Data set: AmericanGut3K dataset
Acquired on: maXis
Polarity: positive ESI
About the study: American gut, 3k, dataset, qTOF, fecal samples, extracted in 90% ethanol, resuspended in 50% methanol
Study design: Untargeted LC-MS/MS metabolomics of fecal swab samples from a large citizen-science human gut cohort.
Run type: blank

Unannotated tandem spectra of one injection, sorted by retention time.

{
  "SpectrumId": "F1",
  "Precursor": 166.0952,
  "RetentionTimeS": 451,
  "ms2": [[166.0968, 100], [152.9634, 4], [142.9656, 7], [125.0880, 8], [125.0728, 7], [124.0839, 74], [84.0457, 5], [82.0229, 6]]
}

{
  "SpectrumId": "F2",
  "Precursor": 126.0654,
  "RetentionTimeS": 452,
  "ms2": [[126.0645, 100], [102.9465, 25], [99.0908, 32], [99.0559, 34], [84.0356, 25], [83.0603, 21]]
}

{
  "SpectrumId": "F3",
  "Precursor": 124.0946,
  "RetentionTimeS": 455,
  "ms2": [[98.0764, 69], [84.0468, 100], [83.0546, 51]]
}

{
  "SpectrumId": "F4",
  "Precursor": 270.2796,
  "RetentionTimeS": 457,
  "ms2": [[270.2756, 100], [231.1064, 8], [149.0706, 8], [132.9584, 5], [111.1206, 13]]
}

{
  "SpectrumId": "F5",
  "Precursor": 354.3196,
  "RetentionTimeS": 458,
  "ms2": [[354.3176, 62], [350.3118, 8], [349.3182, 10], [332.3194, 7], [331.3018, 100], [329.2838, 9], [313.2920, 24], [161.1315, 5], [148.0854, 10], [147.0922, 6], [145.1015, 5], [131.0866, 13], [117.0726, 14], [99.0647, 6], [97.0467, 5], [95.0149, 13], [80.0248, 8], [75.0277, 5]]
}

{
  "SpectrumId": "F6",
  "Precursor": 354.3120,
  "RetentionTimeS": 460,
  "ms2": [[349.3114, 12], [342.2159, 7], [338.3485, 8], [333.3039, 8], [332.8130, 8], [332.3015, 19], [331.6658, 6], [331.3016, 100], [313.2939, 32], [295.2800, 11], [231.1982, 6], [187.1539, 8], [185.1574, 6], [163.1234, 6], [161.0820, 10], [131.0837, 6], [99.0579, 12], [93.0355, 6]]
}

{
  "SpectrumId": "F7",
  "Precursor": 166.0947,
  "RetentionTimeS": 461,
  "ms2": [[166.0967, 91], [125.0895, 4], [124.0864, 100], [121.0772, 6], [107.0571, 4], [84.0446, 5], [83.0593, 6]]
}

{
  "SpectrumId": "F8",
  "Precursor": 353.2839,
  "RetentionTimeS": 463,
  "ms2": [[349.3070, 11], [332.2968, 15], [331.3007, 100], [313.2954, 35], [305.2684, 5], [296.1838, 8], [295.2777, 8], [290.8891, 8], [237.1086, 7], [219.1814, 8], [165.1060, 9], [161.1004, 5], [155.1205, 10], [135.0834, 9], [131.0888, 7], [117.0735, 8], [106.0695, 8], [77.0057, 8]]
}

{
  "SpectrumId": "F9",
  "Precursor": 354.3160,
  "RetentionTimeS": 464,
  "ms2": [[354.3189, 34], [349.3040, 8], [332.3058, 16], [331.3025, 100], [313.2899, 20], [294.2435, 7], [255.1419, 7], [253.1942, 9], [217.2009, 7], [182.1205, 9], [181.1924, 8], [147.0798, 17], [132.0892, 11], [131.0866, 15], [117.0719, 21], [111.0644, 6], [103.0717, 7], [99.0607, 8]]
}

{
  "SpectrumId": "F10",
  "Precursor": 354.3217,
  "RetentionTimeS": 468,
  "ms2": [[354.3172, 54], [349.3147, 16], [332.3068, 25], [331.3042, 100], [331.2633, 10], [313.2939, 49], [295.2810, 9], [155.1287, 11], [131.0878, 11], [129.0749, 13], [117.0739, 14], [107.0511, 13], [101.0403, 12], [99.0625, 27], [95.0144, 19], [93.0358, 22], [90.0461, 12], [85.0464, 16]]
}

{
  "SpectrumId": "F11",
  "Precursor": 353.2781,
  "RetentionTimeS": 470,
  "ms2": [[353.2816, 15], [351.1739, 8], [332.3028, 14], [331.3011, 100], [313.2906, 10], [295.2849, 8], [252.0797, 7], [243.2011, 7], [238.0472, 8], [153.0892, 8], [147.0823, 8], [131.0835, 8], [127.0956, 7], [114.0808, 8], [113.0257, 7], [107.0554, 8], [97.0971, 7], [77.0033, 9]]
}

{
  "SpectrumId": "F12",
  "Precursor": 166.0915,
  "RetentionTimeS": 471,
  "ms2": [[149.0456, 16], [148.0840, 7], [142.9586, 9], [124.0866, 100], [123.0778, 6], [85.0314, 9], [84.0460, 9]]
}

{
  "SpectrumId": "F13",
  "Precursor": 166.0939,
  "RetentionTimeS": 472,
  "ms2": [[166.0956, 100], [148.0757, 10], [139.0782, 8], [125.0899, 6], [124.0859, 56], [123.0897, 7]]
}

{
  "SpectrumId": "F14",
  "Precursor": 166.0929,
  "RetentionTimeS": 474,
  "ms2": [[150.0615, 10], [142.9683, 6], [125.0918, 14], [125.0591, 5], [124.0853, 100], [123.0922, 7]]
}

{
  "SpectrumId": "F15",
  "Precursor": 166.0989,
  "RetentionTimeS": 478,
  "ms2": [[166.0966, 100], [149.0800, 4], [148.0810, 7], [143.9668, 4], [126.1008, 4], [125.0872, 8], [125.0698, 13], [124.0861, 54], [123.1147, 4], [123.0696, 3], [84.1037, 4]]
}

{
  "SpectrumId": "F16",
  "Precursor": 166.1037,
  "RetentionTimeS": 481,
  "ms2": [[150.0635, 6], [125.1100, 9], [125.0679, 14], [124.0853, 100], [120.0405, 6], [107.0626, 5], [86.0241, 5], [84.0410, 7], [83.0618, 6]]
}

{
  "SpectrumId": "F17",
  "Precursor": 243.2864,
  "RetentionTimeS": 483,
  "ms2": [[227.1205, 36], [200.0832, 51], [152.0610, 43], [149.1342, 32], [85.0994, 100]]
}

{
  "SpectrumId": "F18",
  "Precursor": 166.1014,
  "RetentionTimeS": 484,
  "ms2": [[166.0976, 100], [149.0671, 4], [148.0872, 6], [125.0779, 3], [124.0857, 52], [122.0714, 2], [121.0738, 2], [120.0815, 3]]
}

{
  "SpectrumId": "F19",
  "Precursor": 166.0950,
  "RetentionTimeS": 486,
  "ms2": [[166.0970, 100], [140.9516, 11], [125.9669, 5], [125.0881, 4], [124.0865, 51], [122.0685, 7]]
}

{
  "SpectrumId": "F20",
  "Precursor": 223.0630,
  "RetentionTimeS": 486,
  "ms2": [[223.0594, 100], [210.0121, 15], [209.0096, 37], [207.0301, 53], [206.0638, 15], [205.2024, 17], [201.9802, 26], [200.9712, 31], [190.9996, 45], [177.9628, 22], [172.9958, 19], [165.0494, 16], [156.9791, 14], [155.9766, 15], [140.1047, 24], [138.9725, 42], [137.9649, 16], [135.0672, 15]]
}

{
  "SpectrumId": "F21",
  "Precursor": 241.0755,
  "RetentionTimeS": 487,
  "ms2": [[235.8822, 100], [225.0372, 40]]
}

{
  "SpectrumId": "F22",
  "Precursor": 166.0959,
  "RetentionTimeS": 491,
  "ms2": [[166.0973, 100], [151.0145, 5], [148.0934, 4], [147.0764, 5], [125.0811, 4], [124.0866, 70], [123.0902, 3], [85.0404, 3], [83.0580, 6]]
}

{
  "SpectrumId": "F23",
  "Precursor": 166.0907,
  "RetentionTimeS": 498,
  "ms2": [[162.8561, 5], [148.0976, 4], [125.0879, 14], [124.0869, 100], [85.0370, 4], [84.0429, 7], [82.0660, 5]]
}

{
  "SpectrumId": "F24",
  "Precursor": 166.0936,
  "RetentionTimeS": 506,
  "ms2": [[166.0971, 100], [148.0882, 4], [125.0801, 6], [124.0856, 65], [122.0501, 3], [84.0423, 4]]
}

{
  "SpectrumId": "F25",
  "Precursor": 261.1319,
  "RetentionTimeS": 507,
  "ms2": [[261.1305, 100], [244.1180, 5], [208.8782, 5], [199.1606, 6], [186.0619, 6], [133.0416, 7]]
}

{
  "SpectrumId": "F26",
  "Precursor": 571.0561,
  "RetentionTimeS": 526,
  "ms2": [[571.0483, 100], [565.4484, 11], [563.3918, 12], [553.1877, 8], [350.7967, 8], [284.8207, 13], [284.2587, 8], [247.8348, 13], [244.1672, 9], [236.0645, 12], [233.1847, 14], [229.1531, 12], [154.0801, 9], [152.0021, 11], [139.1126, 9], [133.0878, 8], [98.0736, 9], [90.9759, 10]]
}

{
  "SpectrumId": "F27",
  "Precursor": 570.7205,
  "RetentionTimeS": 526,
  "ms2": [[570.7220, 100], [564.3970, 8], [547.4033, 8], [455.9836, 8], [452.9644, 8], [395.2934, 8], [311.9513, 8], [273.1760, 9], [258.0554, 8], [248.1583, 13], [244.1669, 11], [235.1112, 8], [226.1506, 10], [215.1496, 14], [211.0416, 7], [175.1275, 15], [117.0913, 11], [81.0299, 35]]
}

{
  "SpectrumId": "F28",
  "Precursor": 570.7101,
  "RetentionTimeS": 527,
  "ms2": [[568.5474, 88], [521.3246, 52], [487.7574, 54], [467.3188, 54], [404.7584, 54], [341.1922, 50], [313.1980, 60], [291.2242, 76], [273.1833, 68], [267.1826, 84], [244.1713, 64], [234.0894, 54], [233.1658, 100], [191.0546, 70], [186.1211, 68], [175.1285, 52], [118.0910, 52], [87.0417, 70]]
}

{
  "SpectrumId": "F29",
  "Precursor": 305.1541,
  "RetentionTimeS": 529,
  "ms2": [[305.1576, 100], [303.1385, 8], [281.8450, 8], [262.8133, 7], [247.0429, 7], [219.9816, 7], [203.8798, 6], [190.1103, 7], [168.0333, 8], [167.9700, 6]]
}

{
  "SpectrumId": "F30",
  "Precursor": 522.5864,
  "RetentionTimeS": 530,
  "ms2": [[520.8065, 49], [518.2665, 46], [381.2331, 88], [254.0479, 56], [204.0880, 41], [194.9982, 68], [191.9054, 49], [190.9005, 100], [177.1120, 85], [111.0426, 56]]
}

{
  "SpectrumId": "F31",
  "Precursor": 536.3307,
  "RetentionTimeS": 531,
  "ms2": [[533.3514, 16], [499.2846, 9], [499.2599, 9], [491.4569, 12], [477.2891, 38], [475.2891, 10], [448.9885, 10], [421.2380, 15], [365.1622, 25], [282.2779, 100], [281.3005, 10], [253.0430, 24], [251.0464, 14], [232.0768, 11], [229.0022, 10], [224.0663, 11], [144.0411, 8], [117.0914, 10]]
}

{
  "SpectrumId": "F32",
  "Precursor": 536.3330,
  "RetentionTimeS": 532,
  "ms2": [[517.3657, 7], [499.2776, 7], [478.2886, 8], [477.3000, 32], [423.2127, 5], [421.2253, 17], [372.0131, 6], [366.1901, 6], [366.1625, 5], [365.1654, 15], [347.2079, 6], [309.1071, 22], [299.3045, 13], [285.0081, 7], [283.2761, 17], [282.2792, 100], [213.1910, 5], [176.0412, 5]]
}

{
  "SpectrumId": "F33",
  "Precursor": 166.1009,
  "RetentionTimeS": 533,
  "ms2": [[150.0691, 6], [148.0848, 10], [125.0883, 19], [124.0864, 100]]
}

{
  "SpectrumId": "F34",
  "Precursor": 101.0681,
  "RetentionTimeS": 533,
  "ms2": [[101.2248, 4], [101.1052, 8], [101.0708, 100], [100.0743, 15]]
}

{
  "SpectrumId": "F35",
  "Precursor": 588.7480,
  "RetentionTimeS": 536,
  "ms2": [[587.0511, 53], [487.3210, 53], [458.2931, 56], [411.2860, 40], [401.7359, 42], [391.9875, 53], [389.2531, 50], [350.2769, 42], [331.2270, 40], [329.9567, 39], [305.8754, 89], [257.0847, 39], [245.1663, 47], [204.1460, 45], [190.9082, 56], [186.1222, 100], [82.9434, 39], [80.9444, 40]]
}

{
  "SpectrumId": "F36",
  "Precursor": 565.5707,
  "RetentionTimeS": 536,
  "ms2": [[565.5701, 100], [563.3720, 8], [563.2995, 7], [562.4182, 8], [327.3363, 13], [310.3090, 94], [309.3237, 36], [283.2799, 20], [282.2784, 79], [281.2957, 23], [266.1030, 8], [233.1776, 8], [215.1785, 8], [190.8976, 13], [175.1297, 22], [117.0903, 23], [99.0749, 8], [81.0674, 7]]
}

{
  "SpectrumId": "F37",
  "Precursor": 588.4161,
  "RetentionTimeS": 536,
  "ms2": [[585.4805, 66], [565.2075, 55], [496.8235, 48], [477.9887, 57], [447.2602, 62], [432.9565, 40], [389.2466, 50], [324.8088, 41], [319.0595, 43], [310.3085, 69], [286.8587, 66], [248.1657, 48], [235.1600, 41], [186.1328, 100], [131.0445, 66], [117.0875, 40], [90.9783, 38], [81.0312, 60]]
}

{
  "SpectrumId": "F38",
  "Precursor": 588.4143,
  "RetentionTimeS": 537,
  "ms2": [[583.0739, 35], [569.5415, 33], [565.8362, 31], [546.8263, 34], [531.2499, 46], [467.3116, 36], [458.3059, 40], [447.2793, 33], [371.2275, 35], [369.0068, 38], [353.8124, 36], [244.1707, 43], [243.1523, 31], [239.2404, 30], [234.1741, 41], [186.1235, 100], [177.1180, 38], [117.0875, 70]]
}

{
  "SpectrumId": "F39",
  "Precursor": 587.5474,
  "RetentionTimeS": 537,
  "ms2": [[587.5397, 100], [583.3912, 32], [558.0076, 21], [496.3236, 29], [455.9747, 34], [409.7717, 34], [390.2717, 24], [388.2395, 27], [352.8078, 26], [248.8587, 30], [247.8362, 29], [215.1430, 24], [209.0086, 24], [186.1230, 20], [118.0931, 21], [117.0913, 26], [101.0632, 27], [81.0300, 41]]
}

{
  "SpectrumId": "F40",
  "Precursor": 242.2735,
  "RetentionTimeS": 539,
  "ms2": [[226.1088, 69], [206.1994, 62], [199.2247, 69], [170.0815, 66], [164.0791, 66], [160.0963, 97], [135.0794, 100], [85.0993, 81]]
}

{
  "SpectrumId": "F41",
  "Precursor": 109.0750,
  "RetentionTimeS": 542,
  "ms2": [[109.0738, 100], [108.0772, 16], [108.0508, 8]]
}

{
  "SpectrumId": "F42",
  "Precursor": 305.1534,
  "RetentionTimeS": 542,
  "ms2": [[303.2318, 39], [303.1455, 63], [277.1087, 24], [262.0576, 24], [248.0688, 20], [221.1147, 27], [212.2349, 45], [189.0888, 43], [188.9205, 55], [147.0542, 43], [142.9407, 32], [136.1142, 23], [126.0264, 28], [91.0550, 100]]
}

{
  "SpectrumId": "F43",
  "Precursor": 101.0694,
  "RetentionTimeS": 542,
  "ms2": [[101.4078, 3], [101.0695, 100], [100.0762, 25]]
}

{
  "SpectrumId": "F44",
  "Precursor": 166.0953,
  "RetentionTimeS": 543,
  "ms2": [[166.0969, 100], [150.0623, 4], [147.0947, 3], [125.0888, 5], [124.0871, 56]]
}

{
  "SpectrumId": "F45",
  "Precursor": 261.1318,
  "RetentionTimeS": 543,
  "ms2": [[261.1305, 100], [245.1294, 11], [241.8832, 5], [230.1306, 9], [206.1653, 11], [206.1156, 6], [196.0968, 7], [174.1097, 5], [173.1095, 7], [96.0421, 8]]
}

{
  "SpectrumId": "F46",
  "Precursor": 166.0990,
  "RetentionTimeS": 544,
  "ms2": [[166.0969, 100], [124.0868, 77], [84.0432, 7], [83.0605, 4]]
}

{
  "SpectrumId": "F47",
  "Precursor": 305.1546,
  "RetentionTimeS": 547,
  "ms2": [[305.1570, 100], [303.1414, 11], [221.1025, 6], [218.1660, 5], [171.1363, 6], [113.0590, 8], [91.0558, 9]]
}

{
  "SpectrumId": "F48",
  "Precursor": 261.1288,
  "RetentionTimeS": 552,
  "ms2": [[261.1298, 100], [135.0749, 6], [90.9772, 7]]
}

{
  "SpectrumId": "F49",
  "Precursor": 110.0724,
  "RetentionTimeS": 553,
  "ms2": [[110.0692, 100], [97.0094, 8], [92.0490, 6]]
}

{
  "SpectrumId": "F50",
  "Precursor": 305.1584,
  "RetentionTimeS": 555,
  "ms2": [[305.1585, 100], [303.2243, 7], [303.1477, 17], [276.1396, 8], [259.1067, 8], [202.8472, 8], [146.9960, 7], [146.0085, 8], [136.9848, 6]]
}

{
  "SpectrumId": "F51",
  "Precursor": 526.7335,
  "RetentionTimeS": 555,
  "ms2": [[524.6101, 12], [524.3253, 10], [523.6016, 21], [507.4136, 6], [429.1987, 6], [421.3198, 7], [381.3411, 8], [357.0671, 5], [329.1945, 5], [291.2298, 10], [249.0495, 7], [231.9325, 9], [208.9100, 17], [203.1295, 6], [190.9013, 100], [168.9288, 10], [99.0634, 7], [80.9449, 5]]
}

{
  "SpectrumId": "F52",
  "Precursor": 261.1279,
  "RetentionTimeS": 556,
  "ms2": [[261.1310, 100], [188.0784, 4], [183.8502, 3], [176.0833, 5], [174.8788, 3], [173.1078, 4], [136.0997, 6], [126.0672, 4]]
}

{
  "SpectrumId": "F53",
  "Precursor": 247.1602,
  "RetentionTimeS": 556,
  "ms2": [[222.9737, 4], [206.1369, 7], [203.0946, 4], [189.1145, 10], [166.1152, 4], [125.0891, 11], [124.0874, 100], [107.9656, 6], [80.9453, 6]]
}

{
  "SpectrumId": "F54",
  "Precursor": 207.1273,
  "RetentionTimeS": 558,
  "ms2": [[207.1237, 100], [166.0973, 19], [165.1124, 85], [161.8113, 4], [150.1033, 5], [150.0658, 21], [149.0629, 11], [148.0863, 29], [148.0438, 5], [139.0839, 5], [125.1110, 6], [125.0565, 5], [124.0845, 13], [110.0607, 4]]
}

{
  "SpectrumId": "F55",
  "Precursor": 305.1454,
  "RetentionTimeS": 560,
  "ms2": [[303.3045, 48], [303.1368, 100], [287.1638, 35], [286.1322, 39], [281.8914, 26], [261.1295, 29], [225.1374, 36], [212.2419, 30], [189.8315, 38], [163.9077, 30], [151.0070, 61], [138.0989, 33], [120.8914, 27], [80.9461, 58]]
}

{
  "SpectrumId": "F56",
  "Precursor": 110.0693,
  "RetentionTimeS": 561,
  "ms2": [[110.0704, 100], [108.5163, 5], [98.9460, 6]]
}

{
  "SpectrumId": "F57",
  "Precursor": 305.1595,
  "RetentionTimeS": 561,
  "ms2": [[305.1563, 100], [285.1805, 6], [247.1176, 5], [235.0710, 8], [212.2330, 5], [200.0476, 8], [173.1077, 5], [170.0278, 7], [113.0562, 6], [80.9484, 7]]
}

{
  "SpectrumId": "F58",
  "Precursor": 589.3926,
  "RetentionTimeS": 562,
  "ms2": [[589.3942, 15], [587.5499, 100], [587.4876, 9], [587.4108, 7], [587.3620, 4], [586.2784, 9], [425.1465, 5], [421.0027, 5], [313.2895, 6], [310.3147, 12], [302.8112, 5], [258.0940, 5], [246.1125, 5], [215.0088, 5], [212.1440, 5], [195.0080, 6], [133.0862, 5], [82.9436, 7]]
}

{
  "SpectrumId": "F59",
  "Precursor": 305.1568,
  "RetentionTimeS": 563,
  "ms2": [[305.1573, 100], [303.1423, 6], [280.8365, 4], [270.9748, 5], [269.1407, 4], [264.1298, 5], [216.0634, 4], [213.0464, 4], [212.2399, 12], [182.9326, 4], [177.0233, 5], [175.1094, 6], [118.9475, 6], [91.0546, 5], [87.9671, 5], [82.9442, 6], [80.9469, 13]]
}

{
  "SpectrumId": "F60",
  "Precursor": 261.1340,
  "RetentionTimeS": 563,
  "ms2": [[243.1211, 60], [234.1396, 49], [206.1189, 49], [202.0468, 51], [188.0794, 74], [173.9663, 100], [90.9753, 63]]
}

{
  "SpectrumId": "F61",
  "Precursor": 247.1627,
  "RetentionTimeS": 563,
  "ms2": [[207.0922, 5], [206.1355, 17], [205.1164, 4], [204.1260, 6], [190.1026, 4], [189.1092, 4], [165.1086, 6], [150.0718, 8], [148.0867, 10], [125.0894, 7], [124.0854, 100], [104.9868, 5], [80.9461, 11]]
}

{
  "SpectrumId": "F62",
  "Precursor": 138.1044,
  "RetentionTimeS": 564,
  "ms2": [[138.1025, 100], [123.0769, 6], [109.0607, 6], [107.0711, 5], [97.0755, 4]]
}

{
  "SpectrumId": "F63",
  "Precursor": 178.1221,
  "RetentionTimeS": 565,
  "ms2": [[178.1208, 100], [163.0977, 7], [136.0919, 5], [135.0682, 6], [119.0488, 11], [110.0942, 6], [91.0535, 6]]
}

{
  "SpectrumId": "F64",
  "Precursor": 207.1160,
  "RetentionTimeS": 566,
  "ms2": [[191.1011, 11], [191.0504, 11], [190.0890, 17], [179.1293, 16], [167.1113, 21], [166.0947, 100], [166.0699, 17], [165.1137, 75], [162.1065, 12], [150.0683, 15], [150.0495, 11], [149.0747, 12], [148.0828, 48], [147.0880, 19], [124.0866, 76], [109.0428, 15], [87.9747, 22], [83.0614, 34]]
}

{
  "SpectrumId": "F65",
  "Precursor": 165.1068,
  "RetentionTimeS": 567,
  "ms2": [[148.0874, 7], [125.0701, 5], [124.0863, 100], [122.0996, 5], [107.0580, 6], [84.0428, 10]]
}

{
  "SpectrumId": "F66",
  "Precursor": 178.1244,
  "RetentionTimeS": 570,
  "ms2": [[178.1222, 100], [159.0997, 6], [149.9346, 5], [137.0927, 4], [135.0783, 7], [135.0376, 7], [123.0800, 9], [120.0522, 13], [119.0497, 33], [91.0555, 7]]
}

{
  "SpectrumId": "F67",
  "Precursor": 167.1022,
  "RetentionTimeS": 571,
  "ms2": [[167.1005, 32], [151.0181, 5], [149.0827, 5], [148.0843, 5], [125.0873, 21], [124.0868, 100], [84.0459, 5]]
}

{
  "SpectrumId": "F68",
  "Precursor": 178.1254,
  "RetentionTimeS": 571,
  "ms2": [[178.1220, 100], [159.0938, 5], [150.0989, 4], [141.9300, 5], [138.0846, 4], [119.0493, 28], [95.0580, 4], [91.0544, 6]]
}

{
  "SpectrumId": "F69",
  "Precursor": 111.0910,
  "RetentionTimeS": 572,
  "ms2": [[111.0907, 100], [82.0640, 4]]
}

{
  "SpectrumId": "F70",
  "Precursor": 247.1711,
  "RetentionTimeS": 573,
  "ms2": [[247.1735, 13], [207.1361, 10], [204.1307, 6], [204.0981, 5], [165.1177, 5], [163.9723, 6], [148.0836, 5], [125.0883, 14], [124.0878, 100], [107.9686, 5], [80.9486, 11]]
}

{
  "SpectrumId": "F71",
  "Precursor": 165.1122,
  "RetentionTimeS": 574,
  "ms2": [[165.1121, 55], [149.0710, 7], [148.0877, 12], [125.0931, 5], [125.0675, 5], [124.0858, 100], [83.0587, 6]]
}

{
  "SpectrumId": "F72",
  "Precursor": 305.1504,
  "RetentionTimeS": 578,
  "ms2": [[303.3058, 29], [303.1444, 53], [292.1531, 26], [287.1635, 30], [260.1904, 47], [259.0694, 25], [217.1333, 32], [213.2335, 63], [212.2358, 100], [190.0204, 22], [171.0295, 38], [170.0272, 32], [168.0478, 44], [147.0127, 58], [122.0203, 25], [82.0255, 41], [80.9468, 30]]
}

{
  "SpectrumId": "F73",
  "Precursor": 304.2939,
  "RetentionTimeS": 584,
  "ms2": [[304.2982, 100], [302.2981, 10], [257.9989, 10], [224.1697, 10], [215.9910, 14], [212.2382, 25], [205.1035, 9], [190.0172, 15], [168.0364, 11], [166.0428, 9], [162.9103, 13], [155.9646, 7], [147.0761, 10], [113.0563, 18], [110.0523, 8], [108.9826, 8], [90.9792, 13], [87.9783, 9]]
}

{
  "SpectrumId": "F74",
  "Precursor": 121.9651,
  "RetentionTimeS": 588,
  "ms2": [[121.9655, 100], [90.9250, 33]]
}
